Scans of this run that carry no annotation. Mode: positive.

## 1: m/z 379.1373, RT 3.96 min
mz,intensity
141.0526,100
169.0512,87
317.1122,86
211.0950,85
377.1931,83
175.0757,63
364.1530,61
155.0671,60
161.0126,59
179.0761,59

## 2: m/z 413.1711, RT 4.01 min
mz,intensity
413.1704,100
395.1948,48
199.0680,41
409.1101,39
281.0953,37
292.1208,36
321.1111,36
230.0890,35
241.1042,35
373.0959,35

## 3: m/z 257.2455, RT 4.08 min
mz,intensity
240.1891,100
95.0882,90
133.0976,86
212.2003,74
193.0719,69
184.0635,66
125.0977,65
145.1213,57
111.0807,55
177.1626,52

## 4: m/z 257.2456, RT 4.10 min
mz,intensity
257.2469,100
240.1932,93
95.0901,44
103.0774,40
91.0569,39
241.1937,39
111.0849,36
221.1606,35
177.1599,34
203.0936,32

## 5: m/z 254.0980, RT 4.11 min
mz,intensity
254.0991,100
172.0958,52
137.1369,45
155.0745,41
146.0688,32
173.1004,27
201.0589,23
127.0061,22
161.0655,18
173.0429,10

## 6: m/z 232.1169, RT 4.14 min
mz,intensity
172.0940,100
155.1041,58
157.0912,56
112.0760,48
213.1541,48
173.0990,44
180.1119,40
87.0405,39
158.0849,38
174.0774,36

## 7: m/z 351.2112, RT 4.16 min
mz,intensity
351.2121,100
185.1358,24
235.0733,23
138.1258,23
295.1151,22
314.2614,20
153.0953,20
283.0484,19
266.2116,18
299.1245,18

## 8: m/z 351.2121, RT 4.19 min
mz,intensity
351.2119,100
349.1948,46
333.2252,23
291.1836,20
124.1101,17
334.2021,17
348.9945,16
144.1100,15
198.0846,15
204.0779,15

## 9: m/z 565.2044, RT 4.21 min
mz,intensity
105.0691,100
565.2040,95
294.1733,76
366.7296,73
355.1167,71
107.0468,69
183.1180,69
119.0865,67
124.0659,64
492.0317,63

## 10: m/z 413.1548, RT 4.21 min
mz,intensity
413.1550,100
383.1781,47
313.2122,46
357.1005,45
395.2936,39
367.1827,37
232.0752,36
309.6756,34
387.1617,34
202.0580,33

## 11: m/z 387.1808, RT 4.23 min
mz,intensity
387.1833,100
181.0863,71
233.1214,67
201.0931,66
167.0707,42
268.0705,42
175.1046,38
234.1216,38
378.6695,38
340.1234,35

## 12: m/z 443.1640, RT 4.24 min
mz,intensity
443.1647,100
407.1524,35
323.2343,32
385.1094,30
420.0701,29
167.0314,28
295.1904,28
233.1055,25
246.0892,24
269.0479,24

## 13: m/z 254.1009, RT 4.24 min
mz,intensity
172.1001,100
254.1004,74
192.1477,63
231.0702,61
80.0195,57
163.1463,43
98.9872,42
101.0969,41
219.1342,40
152.9454,38

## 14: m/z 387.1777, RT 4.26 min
mz,intensity
167.0715,100
201.0897,66
181.0861,61
173.0940,54
387.1829,41
258.0428,40
107.0530,36
191.0698,36
346.1444,36
301.1152,33

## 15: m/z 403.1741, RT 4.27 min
mz,intensity
181.0447,100
179.1261,48
403.1801,48
93.0731,46
178.0687,45
159.0534,41
137.0555,39
223.1013,38
264.1689,38
385.1809,37

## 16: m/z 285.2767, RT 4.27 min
mz,intensity
128.1175,100
267.1987,81
225.1460,78
231.0761,77
168.0813,74
203.1730,74
227.0892,71
249.1818,70
107.0838,58
175.1125,53

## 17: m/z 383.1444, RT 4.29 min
mz,intensity
383.1438,100
307.1235,48
313.1805,41
323.0698,40
125.0554,37
277.1097,37
161.0529,36
324.0783,36
182.0918,35
291.2278,34

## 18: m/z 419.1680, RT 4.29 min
mz,intensity
181.0822,100
210.0828,66
149.0610,51
212.0816,45
182.0501,40
400.1146,40
271.0766,39
190.0863,37
192.8399,35
197.0759,35

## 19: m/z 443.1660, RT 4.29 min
mz,intensity
443.1633,100
213.0642,53
278.2029,53
380.1524,50
267.1175,46
353.1405,45
242.0157,42
441.2083,41
135.0427,35
231.0580,33

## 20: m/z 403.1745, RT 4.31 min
mz,intensity
181.0498,100
168.0427,35
164.0719,29
181.0899,29
182.0543,29
344.1316,28
189.0517,28
193.0798,28
190.0781,25
355.1721,25

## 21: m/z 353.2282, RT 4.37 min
mz,intensity
353.2281,100
194.0898,24
161.0630,21
201.0927,21
249.0872,21
337.2110,19
171.0896,18
251.0648,18
193.1023,13
351.2079,12

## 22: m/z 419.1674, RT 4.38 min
mz,intensity
265.1071,100
272.1677,53
182.0515,52
181.0515,50
181.0871,48
266.1176,48
161.0554,44
179.1022,42
151.0824,41
419.1681,41

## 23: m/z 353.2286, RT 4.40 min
mz,intensity
353.2310,100
168.0994,19
161.0584,18
176.1110,17
178.0634,16
119.0706,15
193.0802,15
201.0960,14
238.1038,14
295.0708,14

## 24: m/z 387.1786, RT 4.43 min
mz,intensity
167.0724,100
181.0844,99
201.0885,74
181.0523,58
387.1835,56
161.0630,54
269.2173,53
237.0986,47
371.1514,47
284.0695,46

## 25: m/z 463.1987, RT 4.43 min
mz,intensity
223.0975,100
191.0716,96
192.0787,80
254.1486,56
235.0886,53
217.0818,49
152.0468,45
197.0758,45
349.2063,45
281.0452,44

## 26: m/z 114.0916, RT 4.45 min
mz,intensity
114.0903,100

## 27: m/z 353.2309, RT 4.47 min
mz,intensity
161.0592,100
308.1031,43
175.0756,38
191.0688,36
117.0702,36
219.0793,36
150.0724,35
193.0826,35
285.1595,35
311.0730,35

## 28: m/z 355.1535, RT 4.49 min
mz,intensity
193.0848,100
323.1212,92
256.1079,72
320.1889,63
163.0573,59
171.0870,59
194.0953,58
253.0943,57
201.0951,56
89.0346,55

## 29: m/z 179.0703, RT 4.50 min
mz,intensity
147.0437,100
119.0510,43
152.0786,17
150.1358,15

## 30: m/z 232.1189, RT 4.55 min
mz,intensity
172.0942,100
201.0899,41
173.0690,35
174.1037,31
89.0477,29
143.0785,28
108.9600,27

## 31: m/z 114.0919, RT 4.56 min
mz,intensity
114.0912,100
113.9634,19
113.8595,17
113.6389,13

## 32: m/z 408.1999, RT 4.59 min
mz,intensity
193.0849,100
179.0745,26
194.1020,26
358.1006,20
134.0719,19
156.1385,19
381.1456,19
360.1351,18
165.0891,18
222.0426,18

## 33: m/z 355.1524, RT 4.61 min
mz,intensity
323.1256,100
353.2301,27
355.1523,24
163.1184,20
229.1281,18
311.2346,17
193.0837,16
229.0649,16
153.0979,16
327.1493,16

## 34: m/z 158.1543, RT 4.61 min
mz,intensity
158.1536,100
138.0909,17

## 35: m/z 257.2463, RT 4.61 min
mz,intensity
240.1989,100
257.2451,85
222.0752,43
106.0393,39
149.0587,35
111.1185,34
149.1218,31
204.1775,30
217.0848,29
126.0870,28

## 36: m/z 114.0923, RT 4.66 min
mz,intensity
114.0916,100
113.9656,18
114.1185,17
114.3565,6

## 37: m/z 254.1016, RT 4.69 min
mz,intensity
172.1031,100
254.0990,91
195.1466,63
193.0858,60
191.0277,50
221.0943,46
196.1421,46
232.0686,43
172.0506,41
137.0579,39

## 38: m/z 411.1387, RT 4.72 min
mz,intensity
411.1397,100
216.0756,55
219.0620,11
202.0569,9
201.0499,8
218.2080,7
137.0671,7
235.0550,6
351.0513,6
251.1111,6

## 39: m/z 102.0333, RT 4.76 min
mz,intensity
88.0255,100
79.0214,45
97.0289,42
100.0343,40

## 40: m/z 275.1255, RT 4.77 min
mz,intensity
275.1266,100
216.0751,24
217.0803,7
142.0957,6
234.0991,6
258.2537,6
109.0659,6
133.0999,6
246.1591,6
178.0104,6

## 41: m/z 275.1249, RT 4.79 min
mz,intensity
275.1256,100
216.0750,10
244.1109,8
89.0589,8
216.9675,7
189.1008,7
259.2033,6
161.9549,6
245.1183,6
239.1725,6

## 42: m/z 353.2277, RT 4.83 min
mz,intensity
353.2310,100
295.1937,55
202.1061,47
177.0938,44
201.1463,42
234.1324,39
310.2321,39
351.1950,39
290.8920,38
281.1119,34

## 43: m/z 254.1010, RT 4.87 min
mz,intensity
172.0979,100
254.0996,91
173.0926,29
121.0616,29
211.1272,28
101.0589,28
163.0777,28
237.1844,25
219.2077,23
191.1788,23

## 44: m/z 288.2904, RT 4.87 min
mz,intensity
288.2932,100
237.0794,29
221.0453,22
268.0965,22
268.1290,20
275.2034,20
271.1847,18
109.0991,17
149.1290,16
234.0899,16

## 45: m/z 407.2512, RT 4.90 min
mz,intensity
407.2475,100
139.0491,74
251.1263,34
275.1903,33
155.0721,32
175.0836,29
151.0752,28
375.0708,28
197.1401,27
311.0311,27

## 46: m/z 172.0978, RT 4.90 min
mz,intensity
172.0974,100
97.0681,64
125.0955,61
155.1062,48
132.0048,40
154.1229,15

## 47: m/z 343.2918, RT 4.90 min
mz,intensity
326.2760,100
171.0585,96
163.0701,95
291.1032,92
302.0664,88
89.0609,87
198.9979,87
322.0523,84
136.0774,83
105.0752,82

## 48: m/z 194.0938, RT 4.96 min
mz,intensity
194.0940,100
179.0690,25
131.0478,15
163.0756,13
116.0608,11
151.0757,9
162.0701,9
133.0661,9
161.0624,8
177.0944,8

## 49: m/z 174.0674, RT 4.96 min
mz,intensity
164.0553,100
146.0444,88
155.0472,62
137.0345,60
136.0253,56
103.0109,45
140.0226,39
118.0467,38
118.0153,33
156.0491,33

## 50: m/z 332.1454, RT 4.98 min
mz,intensity
332.1443,100
246.1015,84
231.0798,59
222.0728,54
237.0927,26
215.0632,21
239.0904,21
213.0703,19
224.0734,16
236.0369,15

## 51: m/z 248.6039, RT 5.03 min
mz,intensity
194.0936,100
246.1015,68
209.1166,48
231.0790,27
179.0692,22
239.0894,21
237.0982,18
222.0725,17
207.0515,11
216.0529,11

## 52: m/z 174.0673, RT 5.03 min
mz,intensity
163.0612,100
155.0463,88
146.0418,69
164.0519,60
172.0663,54
163.0312,52
111.9794,52
154.0292,49
130.0284,41
108.0572,37

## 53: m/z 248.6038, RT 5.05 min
mz,intensity
194.0941,100
246.1005,79
209.1182,59
237.0952,44
231.0761,42
222.0735,40
218.0238,30
198.0448,23
207.0167,21
216.0542,20

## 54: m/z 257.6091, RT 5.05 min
mz,intensity
246.1007,100
231.0749,60
237.0892,41
222.0762,35
220.0416,30
217.0204,30
239.0831,29
146.0690,28
194.0428,28
216.0609,28

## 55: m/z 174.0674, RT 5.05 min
mz,intensity
146.0401,100
155.0490,91
155.1080,51
163.0320,49
125.0555,41
156.1136,40
174.0676,38
150.0141,36
127.0218,35
133.0428,35

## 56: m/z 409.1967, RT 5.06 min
mz,intensity
231.0981,100
201.0875,25
232.1042,23
348.1634,13
239.0927,12
101.0590,12
344.0727,12
156.0739,11
365.9345,11
375.3059,11

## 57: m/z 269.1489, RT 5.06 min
mz,intensity
209.1168,100
246.1005,47
168.0785,41
231.0727,17
210.1196,16
194.0934,9
251.1962,8
208.0524,8
238.0817,7
249.1021,7

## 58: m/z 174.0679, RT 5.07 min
mz,intensity
164.0504,100
155.0451,77
172.0656,49
148.0411,43
163.0372,39
146.0419,38
143.0739,29
109.0120,28
137.0370,28
170.0694,28

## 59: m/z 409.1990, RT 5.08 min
mz,intensity
201.0906,100
231.1012,97
121.0421,62
407.2547,59
278.0507,58
318.1293,45
341.0996,44
228.0912,43
406.2305,39
267.1145,38

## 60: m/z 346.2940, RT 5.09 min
mz,intensity
227.2005,100
346.2955,81
228.2068,40
223.1064,24
231.1019,22
113.0972,21
276.1444,20
326.1228,20
221.1579,19
246.0845,17

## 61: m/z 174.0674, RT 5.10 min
mz,intensity
155.0478,100
146.0440,77
164.0544,74
136.0280,67
118.0200,50
163.0385,49
137.0393,40
109.0132,31
156.0540,28
163.0633,28

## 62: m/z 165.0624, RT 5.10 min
mz,intensity
132.0561,100
125.0822,92
136.0265,92
122.0722,84
157.0391,79
155.0499,74
146.0401,72
124.0925,68
137.0393,64
147.9684,63

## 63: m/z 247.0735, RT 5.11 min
mz,intensity
231.0768,100
222.0751,43
239.0874,39
237.0945,39
207.0515,34
224.0838,25
239.9604,24
212.1106,22
247.0709,22
215.0596,21

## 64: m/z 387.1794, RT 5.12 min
mz,intensity
223.0951,100
346.1418,98
181.0841,77
178.0634,64
283.1724,60
192.0760,51
224.0950,48
209.0766,47
203.1058,42
301.1049,40

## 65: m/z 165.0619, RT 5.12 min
mz,intensity
155.0448,100
120.0161,42
149.0683,41
124.0902,36
118.0177,35
123.0824,31
163.0447,26
119.0511,26
136.0867,21

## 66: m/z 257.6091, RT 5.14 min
mz,intensity
246.1046,100
222.0711,91
231.0785,54
230.0568,54
216.0519,52
207.0448,51
229.1159,37
218.0212,36
237.0924,36
132.0903,33

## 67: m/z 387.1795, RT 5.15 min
mz,intensity
346.1384,100
223.0947,81
191.0711,47
191.1046,45
159.0835,44
165.0904,44
387.1764,42
181.0796,39
201.0862,38
192.0781,35

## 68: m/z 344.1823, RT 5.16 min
mz,intensity
136.0718,100
231.0989,89
207.0623,49
315.2738,44
250.0892,43
321.0540,38
240.0711,37
288.0204,36
321.1929,36
198.0511,35

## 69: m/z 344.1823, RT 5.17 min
mz,intensity
231.0995,100
136.0729,61
317.1219,61
208.1107,60
283.1590,51
253.9998,43
325.1135,38
167.1033,37
236.0712,37
302.2030,37

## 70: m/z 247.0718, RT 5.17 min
mz,intensity
131.0892,100
144.0695,100
231.0792,90
172.1036,89
95.0843,80
213.0671,76
135.0797,72
216.0578,71
222.0704,70
164.0846,69

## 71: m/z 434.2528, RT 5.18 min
mz,intensity
209.1169,100
133.0645,36
210.1191,17
134.0677,17
298.1374,14
168.0776,13
178.1016,12
297.1316,7
177.0919,6
194.0936,6

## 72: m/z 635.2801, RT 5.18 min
mz,intensity
427.1716,100
428.1786,36
504.5552,24
211.1099,23
603.4581,20
414.0894,19
246.0836,19
372.2170,18
557.7803,17
574.1920,17

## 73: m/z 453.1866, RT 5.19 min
mz,intensity
453.1867,100
451.3181,24
405.3129,21
133.0827,17
243.2050,16
137.0597,16
241.1916,14
407.3343,14
247.0751,13
160.1234,11

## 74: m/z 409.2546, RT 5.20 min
mz,intensity
409.2566,100
231.0968,67
342.1873,22
407.2509,21
311.0826,19
254.1013,19
385.2281,18
388.2855,18
209.0757,18
307.1098,18

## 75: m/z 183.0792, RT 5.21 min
mz,intensity
183.0805,100
105.0329,88
106.0374,18
125.0644,14
151.0677,14
141.9642,12
157.0366,12
172.0611,11
140.0439,10
146.9907,10

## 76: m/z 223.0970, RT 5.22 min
mz,intensity
223.0985,100
163.0778,85
166.0865,67
177.0513,66
192.0789,66
149.0596,61
204.9481,52
165.0882,50
137.0998,47
180.9856,47

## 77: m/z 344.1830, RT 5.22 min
mz,intensity
231.1011,100
136.0734,70
188.1153,56
315.0835,47
205.0164,44
303.0436,44
197.0425,43
283.0923,42
319.0803,42
342.2608,42

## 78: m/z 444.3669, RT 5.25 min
mz,intensity
444.3678,100
261.1117,27
325.2621,21
307.2670,21
133.0632,14
207.0605,12
233.1104,12
95.0839,11
175.1520,11
302.1408,10

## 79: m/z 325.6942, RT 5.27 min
mz,intensity
314.1900,100
314.6861,33
233.1566,29
293.6766,22
224.1470,18
323.6968,16
321.1821,16
107.0488,15
305.1805,15
311.6812,13

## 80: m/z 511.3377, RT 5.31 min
mz,intensity
511.3394,100
397.1626,26
233.1267,22
353.1742,21
128.1176,20
326.1467,20
217.0789,20
245.1278,20
240.0681,19
183.0858,19

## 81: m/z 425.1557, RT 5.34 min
mz,intensity
425.1538,100
216.0754,72
217.0795,12
320.1180,9
408.3568,9
193.0882,8
214.1772,8
385.1265,7
219.1695,7
241.1321,7

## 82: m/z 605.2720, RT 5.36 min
mz,intensity
397.1614,100
398.1664,22
216.0752,17
395.1426,9
217.0882,8
399.1681,5
469.2774,4
110.0760,4
425.1519,4
167.0880,4

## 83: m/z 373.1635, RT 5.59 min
mz,intensity
205.0858,100
179.0689,94
193.0841,87
194.0937,85
167.0702,54
373.1611,54
177.0539,40
195.1078,36
163.0749,31
131.0505,29

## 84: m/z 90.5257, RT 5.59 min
mz,intensity
79.0177,100
88.0234,43
86.7458,32
81.5220,18

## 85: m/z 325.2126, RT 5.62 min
mz,intensity
143.0106,100
98.9839,69
325.2149,65
285.2729,60
293.1146,34
267.2668,31
306.1971,29
252.0736,28
205.1670,28
265.2522,28

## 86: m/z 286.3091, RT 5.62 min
mz,intensity
286.3077,100
105.0730,18
193.0888,18
227.1310,17
195.1047,17
221.0333,17
242.1856,16
103.0753,16
273.0899,16
93.0730,15

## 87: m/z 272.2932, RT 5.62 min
mz,intensity
272.2947,100
231.0991,34
232.0999,23
137.1345,20
237.1137,20
189.1253,19
216.0313,18
97.1032,18
116.0056,17
192.0813,17

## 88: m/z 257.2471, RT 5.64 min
mz,intensity
257.2499,100
146.1337,16
115.0803,15
209.1846,14
85.0984,14
249.0872,14
241.0938,13
174.0695,12
237.0755,12
237.2118,12

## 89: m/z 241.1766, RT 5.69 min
mz,intensity
241.1748,100
219.1045,34
125.0932,32
138.0721,29
140.0789,28
172.0981,28
87.0460,28
208.1077,27
199.0006,27
98.0596,26

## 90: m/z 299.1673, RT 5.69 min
mz,intensity
257.2482,100
239.2357,34
283.1822,21
283.2881,20
266.1597,19
299.1669,18
123.1205,17
261.2397,17
258.2517,16
132.0468,15

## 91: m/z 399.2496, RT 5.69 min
mz,intensity
399.2490,100
231.0629,53
397.1626,42
169.1939,38
186.0729,36
375.1375,36
145.0997,31
301.0737,30
133.0880,29
99.1157,28

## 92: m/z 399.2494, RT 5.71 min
mz,intensity
231.0628,100
399.2507,69
279.2250,39
125.0020,37
397.1553,35
308.1066,34
339.2364,34
202.1569,32
229.1309,31
390.9967,29

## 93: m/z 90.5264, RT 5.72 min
mz,intensity
79.0201,100
88.0267,78
88.5288,54
90.5292,49
81.5202,28
84.3153,8

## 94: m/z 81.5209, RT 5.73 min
mz,intensity
79.0192,100
78.8677,32

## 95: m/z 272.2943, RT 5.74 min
mz,intensity
272.2915,100
231.0991,67
249.1076,39
134.9664,30
215.0915,30
205.0760,26
125.0999,25
252.0453,24
169.1319,23
83.0640,22

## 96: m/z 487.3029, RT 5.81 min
mz,intensity
487.3017,100
125.0012,37
319.1164,37
430.2232,13
89.0656,13
485.2665,12
175.0361,10
177.1151,10
179.0835,10
279.1899,10

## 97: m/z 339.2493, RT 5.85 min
mz,intensity
339.2486,100
317.1693,27
337.2256,24
337.1091,21
322.2626,20
304.2384,16
272.2397,15
284.1935,15
250.8410,15
337.1909,15

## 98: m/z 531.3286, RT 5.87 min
mz,intensity
531.3275,100
124.9992,41
169.0230,21
529.3458,12
177.1145,11
345.1129,10
193.0966,9
251.1257,9
399.1446,9
451.2572,8

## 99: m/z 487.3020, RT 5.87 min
mz,intensity
487.3026,100
319.1114,19
231.0619,18
255.1002,17
231.7564,12
269.2008,11
429.1888,11
185.0979,10
111.1183,10
163.1131,10

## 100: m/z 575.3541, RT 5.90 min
mz,intensity
575.3510,100
473.3448,46
357.1489,26
124.9986,24
474.3500,23
213.0473,19
378.1391,18
169.0252,17
293.2088,17
177.1159,15

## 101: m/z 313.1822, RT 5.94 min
mz,intensity
313.1827,100
293.2085,36
149.0633,23
99.1157,22
161.0907,20
124.0835,19
260.1354,19
91.0577,19
174.1350,17
213.1337,16

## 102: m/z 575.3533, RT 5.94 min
mz,intensity
575.3520,100
473.3394,21
169.0261,17
117.0916,17
573.4399,16
301.1426,14
133.0883,14
407.1833,14
572.4297,14
555.3942,13

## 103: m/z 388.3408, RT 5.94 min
mz,intensity
269.2465,100
388.3393,81
270.2529,45
346.1413,31
147.0049,17
361.1049,17
279.2349,16
164.0921,16
323.1374,16
326.0458,16

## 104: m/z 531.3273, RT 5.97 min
mz,intensity
531.3284,100
124.9973,28
89.0602,25
169.0243,21
529.4038,18
341.2201,18
487.1483,17
471.2424,17
265.1670,16
513.3857,14

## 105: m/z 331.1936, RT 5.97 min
mz,intensity
313.1834,100
91.0561,37
329.1006,21
237.1259,20
313.2470,19
259.2255,18
331.1960,18
279.1949,18
315.1888,17
176.1055,16

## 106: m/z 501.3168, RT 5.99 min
mz,intensity
501.3183,100
133.0846,18
499.3351,12
125.0024,12
446.0942,11
355.1566,11
169.0253,10
127.1516,10
110.0959,10
295.2256,9

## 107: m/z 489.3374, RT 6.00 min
mz,intensity
489.3368,100
487.3019,15
428.1884,8
100.0381,6
149.0609,6
405.7249,6
150.0747,5
365.1356,5
121.1037,5
93.0692,5

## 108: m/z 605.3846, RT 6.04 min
mz,intensity
605.3855,100
213.0511,8
333.2035,6
205.0437,4
369.1472,4
589.3725,4
450.2191,4
169.0260,4
443.3303,4
442.2383,4

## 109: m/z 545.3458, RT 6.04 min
mz,intensity
545.3528,100
443.3347,44
444.3363,44
125.0016,37
499.4894,20
363.1436,19
445.3601,18
241.1072,18
298.0836,17
543.3452,15

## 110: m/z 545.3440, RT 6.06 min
mz,intensity
545.3457,100
443.3290,30
125.0012,19
363.1392,16
169.0265,16
444.3313,16
254.1063,10
329.1728,10
543.3257,9
520.0244,9

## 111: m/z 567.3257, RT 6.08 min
mz,intensity
567.3257,100
487.3617,35
367.1117,19
488.3629,12
549.3051,9
425.3253,5
550.3225,4
565.3223,4
133.0928,4
368.1171,3

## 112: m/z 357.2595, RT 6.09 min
mz,intensity
357.2620,100
355.2803,24
355.1588,16
301.1425,15
193.0823,14
274.1784,14
91.0511,13
262.1497,13
75.0278,13
322.2695,13

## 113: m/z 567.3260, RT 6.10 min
mz,intensity
567.3274,100
487.3597,62
488.3629,15
367.1106,15
425.3253,5
489.3648,4
203.1020,4
565.3226,3
368.1122,3
487.3022,3

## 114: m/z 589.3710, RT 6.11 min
mz,intensity
589.3713,100
169.0257,21
487.3569,20
488.3544,18
125.0013,16
587.3508,11
213.0525,10
306.1659,9
407.1707,9
575.3392,9

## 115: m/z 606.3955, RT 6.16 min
mz,intensity
589.3677,100
590.3744,50
603.4086,25
124.9999,21
169.0277,18
606.3937,17
604.3978,15
133.0883,14
591.3777,10
275.0907,9

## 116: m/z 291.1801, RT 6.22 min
mz,intensity
117.0542,100
179.0548,55
235.1153,10
261.0598,8
239.1755,8
231.1015,8
246.1870,7
118.0578,7
151.0995,7
161.0983,7

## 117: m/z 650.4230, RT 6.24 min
mz,intensity
633.3946,100
648.4376,38
634.3994,36
647.4308,27
124.9989,14
169.0273,14
451.1916,12
635.3984,10
177.1117,10
257.0748,7

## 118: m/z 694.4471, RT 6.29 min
mz,intensity
677.4216,100
691.4601,54
692.4614,33
678.4266,29
371.1626,16
124.9990,11
133.0861,11
169.0267,10
372.1677,9
619.4345,8

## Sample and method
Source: Homo sapiens
Acquired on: maXis
Preparation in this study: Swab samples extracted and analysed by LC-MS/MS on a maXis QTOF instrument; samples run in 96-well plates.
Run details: material: skin of right hand
Dataset: Amazon skin and environmental samples
Keywords: Amazon, skin, environment
